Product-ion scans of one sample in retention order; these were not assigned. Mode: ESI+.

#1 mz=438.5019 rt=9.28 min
(80.9521,15)
(137.0259,17)
(160.9873,11)
(165.0838,15)
(177.1392,12)
(184.0738,13)
(186.2269,23)
(189.0040,12)
(200.2002,13)
(202.1117,21)
(231.0511,19)
(242.2825,13)
(282.8967,11)
(393.1688,13)
(419.2468,18)
(435.1545,12)
(436.3953,13)
(438.5016,100)

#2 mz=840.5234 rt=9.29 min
(157.0942,13)
(184.0742,100)
(185.0772,12)
(244.8449,13)
(264.2766,11)
(305.9790,30)
(347.2484,13)
(577.5230,13)
(578.4506,11)
(723.5078,13)
(778.6010,12)
(781.6250,11)
(782.5632,11)
(783.5715,14)
(784.5595,11)
(788.5203,11)
(838.7078,12)
(840.5198,15)

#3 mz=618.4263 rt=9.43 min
(87.0512,99)
(100.1129,79)
(117.0876,65)
(138.0656,76)
(186.1184,72)
(213.1062,68)
(231.1568,65)
(233.1802,78)
(254.2873,53)
(264.2960,68)
(311.1486,67)
(405.2103,55)
(455.3369,60)
(457.0437,53)
(505.0479,64)
(580.0054,55)
(615.5839,86)
(616.5864,100)

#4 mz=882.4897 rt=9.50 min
(146.9875,15)
(184.0751,79)
(193.1199,15)
(235.1939,17)
(244.1176,14)
(283.9944,14)
(305.9795,100)
(306.9852,17)
(497.1673,15)
(603.5156,15)
(606.5610,13)
(607.5455,14)
(743.5285,15)
(781.6250,14)
(866.1093,13)
(879.6945,23)
(880.4944,19)
(882.4880,38)

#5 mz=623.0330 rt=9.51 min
(107.9684,21)
(109.1011,21)
(133.0896,21)
(236.2286,21)
(264.2682,40)
(265.2708,36)
(282.2774,20)
(299.0078,24)
(359.0225,23)
(381.2991,21)
(405.9031,23)
(437.3636,21)
(603.5836,23)
(604.5878,38)
(619.3705,21)
(620.5771,23)
(621.4156,22)
(623.0338,100)

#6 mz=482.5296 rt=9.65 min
(115.0370,14)
(137.1354,13)
(177.1155,13)
(199.0825,13)
(203.1418,13)
(228.0966,14)
(229.2840,14)
(242.3012,13)
(254.2861,18)
(256.0021,13)
(256.2948,15)
(258.2876,13)
(262.1870,15)
(283.2648,13)
(320.2291,13)
(479.4835,13)
(480.5513,100)
(482.5260,40)

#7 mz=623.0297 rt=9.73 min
(145.9963,17)
(157.1266,24)
(186.9655,15)
(222.2561,14)
(224.9819,15)
(247.0240,17)
(264.2695,100)
(291.9994,15)
(341.3618,14)
(393.9674,16)
(477.9873,17)
(540.0067,33)
(558.0163,21)
(619.3618,23)
(619.4507,21)
(620.3675,15)
(620.4025,23)
(623.0330,18)

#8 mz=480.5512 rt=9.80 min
(73.0345,6)
(85.1034,6)
(142.1575,6)
(152.1560,8)
(184.0742,6)
(184.8895,7)
(194.1604,6)
(221.1111,6)
(226.2579,7)
(230.2514,10)
(242.2905,6)
(254.2817,8)
(256.3078,7)
(258.2815,7)
(310.3152,6)
(349.3191,6)
(402.3670,7)
(480.5487,100)

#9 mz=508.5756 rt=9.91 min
(115.0795,45)
(123.1135,41)
(133.0873,38)
(169.1050,34)
(221.1107,45)
(222.1317,42)
(255.2487,35)
(256.2660,100)
(256.3003,43)
(270.3312,33)
(282.3120,35)
(284.3020,58)
(285.2948,39)
(285.3360,36)
(331.1159,39)
(460.3645,44)
(493.2173,40)
(506.5252,51)

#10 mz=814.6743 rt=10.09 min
(117.0933,19)
(184.0746,100)
(207.9966,9)
(215.1461,9)
(223.0718,8)
(233.1774,10)
(263.2919,9)
(264.2665,31)
(265.2762,10)
(282.2764,16)
(482.4214,8)
(604.5977,15)
(616.6055,22)
(617.6054,12)
(634.6144,10)
(635.6169,12)
(756.5417,11)
(810.5914,11)

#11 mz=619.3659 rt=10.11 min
(141.1257,50)
(201.1687,52)
(211.1691,43)
(239.0935,59)
(239.1734,43)
(264.2645,43)
(307.9553,45)
(336.2500,43)
(457.9789,46)
(458.4596,48)
(477.9465,54)
(540.0040,100)
(573.3459,46)
(573.3904,44)
(604.6459,47)
(617.5162,44)
(617.5831,91)
(619.3713,69)

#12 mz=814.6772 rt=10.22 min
(83.0890,16)
(117.0916,21)
(184.0754,100)
(186.1275,15)
(208.0008,21)
(215.1483,24)
(233.1786,15)
(264.2687,32)
(265.2751,18)
(282.2762,20)
(389.2464,13)
(604.5989,15)
(605.5486,15)
(616.6045,28)
(617.5011,17)
(617.6050,34)
(675.6237,16)
(797.6741,14)

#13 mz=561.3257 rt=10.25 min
(52.0305,17)
(242.2795,12)
(262.8793,12)
(281.2937,12)
(282.2796,100)
(299.3012,13)
(309.0800,13)
(310.3116,61)
(327.3348,27)
(445.2391,13)
(485.9251,14)
(515.3116,13)
(520.4373,13)
(541.3585,12)
(558.5688,22)
(559.3824,27)
(559.5203,48)
(561.3314,26)

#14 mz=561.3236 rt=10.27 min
(97.1028,11)
(158.0300,13)
(211.9847,11)
(247.9434,13)
(281.2962,22)
(282.2790,27)
(299.3030,27)
(310.3112,100)
(327.3368,18)
(344.7803,12)
(353.2603,10)
(393.2871,12)
(456.7677,10)
(515.3187,10)
(518.4618,12)
(559.3866,33)
(559.5181,57)
(561.3235,33)

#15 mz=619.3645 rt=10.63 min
(153.0497,31)
(252.2659,29)
(264.2679,89)
(283.2879,31)
(310.3079,27)
(336.3598,29)
(350.9404,28)
(370.3573,27)
(377.2751,28)
(477.9863,31)
(495.9938,33)
(559.6500,35)
(574.3657,27)
(603.6569,33)
(616.5806,36)
(617.3846,29)
(617.5562,29)
(619.3641,100)

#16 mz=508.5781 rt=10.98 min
(96.9208,8)
(115.0775,7)
(135.0068,10)
(242.2872,8)
(254.2855,14)
(256.2624,16)
(256.2948,9)
(268.3055,7)
(281.0110,8)
(283.1778,8)
(320.6952,8)
(336.8048,9)
(368.3784,9)
(464.5198,14)
(492.5491,11)
(506.3453,7)
(506.5311,16)
(508.5779,100)

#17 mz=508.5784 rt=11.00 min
(123.1200,12)
(126.9788,12)
(155.0479,14)
(169.0196,14)
(195.1416,14)
(228.2284,16)
(246.2371,13)
(256.2631,26)
(257.2659,30)
(268.2949,16)
(282.2716,15)
(285.2967,12)
(286.3137,12)
(376.1866,13)
(381.7900,11)
(505.2871,12)
(506.5335,13)
(508.5779,100)

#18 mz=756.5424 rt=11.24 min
(119.0886,7)
(125.0020,9)
(137.1352,7)
(146.9368,8)
(146.9864,10)
(157.1465,6)
(179.0491,6)
(184.0747,100)
(185.0788,10)
(203.1330,7)
(403.2318,6)
(414.9757,7)
(551.5041,7)
(573.4850,9)
(590.5415,5)
(641.5461,7)
(642.5151,10)
(643.5194,11)

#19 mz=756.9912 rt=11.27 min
(87.0452,9)
(126.8916,10)
(140.9771,10)
(184.0747,100)
(186.0940,11)
(200.1187,11)
(215.1687,12)
(279.1380,9)
(421.2805,10)
(475.2878,10)
(493.3410,9)
(551.5394,10)
(617.5624,15)
(641.0182,10)
(641.5110,16)
(644.5410,9)
(697.4723,11)
(705.7202,9)

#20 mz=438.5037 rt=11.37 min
(82.9491,18)
(109.0991,12)
(115.1009,11)
(118.9782,13)
(175.0344,8)
(177.0679,16)
(200.8619,10)
(207.1162,10)
(219.1791,14)
(238.9772,11)
(245.3057,12)
(270.3184,8)
(282.2454,15)
(371.1612,11)
(391.3267,16)
(398.2305,10)
(436.7778,8)
(438.5036,100)

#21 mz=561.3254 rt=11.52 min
(171.0441,11)
(182.0943,13)
(198.8637,17)
(206.8929,13)
(249.1624,12)
(299.3077,13)
(310.3256,11)
(327.3382,14)
(352.3232,11)
(362.1515,12)
(427.9817,14)
(437.1930,14)
(515.3159,25)
(516.3050,12)
(559.3829,52)
(559.4306,12)
(559.5159,100)
(561.3228,98)

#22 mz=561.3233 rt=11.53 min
(162.9046,9)
(176.0665,14)
(177.0227,12)
(206.8985,11)
(219.9622,10)
(282.2798,9)
(311.3132,9)
(395.0785,14)
(399.2340,11)
(434.4661,14)
(506.7823,10)
(515.3186,21)
(553.3749,9)
(559.2825,9)
(559.3840,53)
(559.4611,11)
(559.5157,100)
(561.3224,56)

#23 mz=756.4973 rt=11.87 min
(177.1206,15)
(184.0761,100)
(188.1033,14)
(203.1274,12)
(229.1423,13)
(232.1915,12)
(250.8722,12)
(261.1898,12)
(281.0474,11)
(354.8910,13)
(355.0725,19)
(417.2425,11)
(457.2859,13)
(497.3357,11)
(551.5092,12)
(677.9940,12)
(715.0019,11)
(754.5294,14)

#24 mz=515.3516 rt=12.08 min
(103.0943,17)
(106.9503,16)
(184.8918,17)
(222.9945,16)
(223.0479,21)
(256.2621,36)
(264.2668,14)
(283.2659,28)
(298.8803,16)
(337.8128,15)
(353.8058,14)
(398.9761,16)
(408.8315,14)
(428.2035,15)
(469.3120,19)
(512.5720,13)
(513.3459,16)
(515.3579,100)

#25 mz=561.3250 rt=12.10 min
(174.0074,14)
(206.8986,13)
(245.2276,12)
(282.2851,24)
(283.2612,13)
(295.1121,16)
(310.3006,14)
(321.3039,14)
(374.3500,12)
(411.2789,13)
(435.1627,12)
(465.0508,12)
(515.3266,13)
(516.0654,12)
(517.3256,13)
(559.3808,74)
(559.5159,100)
(561.3225,100)

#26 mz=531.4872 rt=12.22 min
(91.0533,9)
(111.1201,11)
(163.0061,10)
(229.1572,13)
(240.9227,15)
(282.0145,11)
(303.1983,9)
(329.2445,9)
(349.1547,9)
(350.3778,9)
(398.9044,12)
(472.3405,12)
(485.3138,10)
(513.4358,10)
(528.5389,9)
(528.8963,9)
(529.2072,11)
(531.4840,100)

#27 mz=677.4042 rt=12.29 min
(264.2710,20)
(279.0942,16)
(282.2746,15)
(324.0779,12)
(329.2406,14)
(369.3510,12)
(380.1019,12)
(401.3414,14)
(470.8249,14)
(495.2604,14)
(551.3140,13)
(607.3876,17)
(631.4084,20)
(634.4357,13)
(674.9992,13)
(675.4393,13)
(675.6811,14)
(677.4081,100)

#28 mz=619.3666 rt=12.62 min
(158.9661,10)
(170.9638,10)
(200.0768,14)
(296.1141,12)
(299.1525,12)
(330.9500,10)
(340.3530,11)
(356.8116,11)
(377.2871,12)
(438.2001,11)
(459.1335,10)
(488.0620,11)
(561.5379,11)
(574.4092,10)
(616.5842,11)
(617.3836,14)
(617.5879,18)
(619.3666,100)

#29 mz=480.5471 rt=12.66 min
(95.0839,10)
(183.0178,9)
(226.2489,10)
(226.9527,10)
(228.2641,11)
(242.2758,9)
(254.2884,11)
(255.2865,11)
(256.2591,9)
(256.2986,10)
(259.2750,14)
(282.2746,10)
(334.1606,12)
(360.3637,9)
(389.7189,8)
(421.2019,12)
(465.5118,9)
(480.5447,100)

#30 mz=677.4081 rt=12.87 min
(80.9485,14)
(96.0829,11)
(175.0314,14)
(227.1245,11)
(234.8949,11)
(264.2656,22)
(289.1391,11)
(292.2969,18)
(307.1116,12)
(309.0340,10)
(309.2018,11)
(495.2629,31)
(496.2771,18)
(505.8115,10)
(551.3340,17)
(552.3425,19)
(607.3938,42)
(677.4028,100)

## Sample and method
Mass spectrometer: maXis
Study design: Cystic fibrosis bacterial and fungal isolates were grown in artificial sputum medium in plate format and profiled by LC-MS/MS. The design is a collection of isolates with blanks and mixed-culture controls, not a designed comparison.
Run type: blank
Project: CF Strains ASM Media
MassIVE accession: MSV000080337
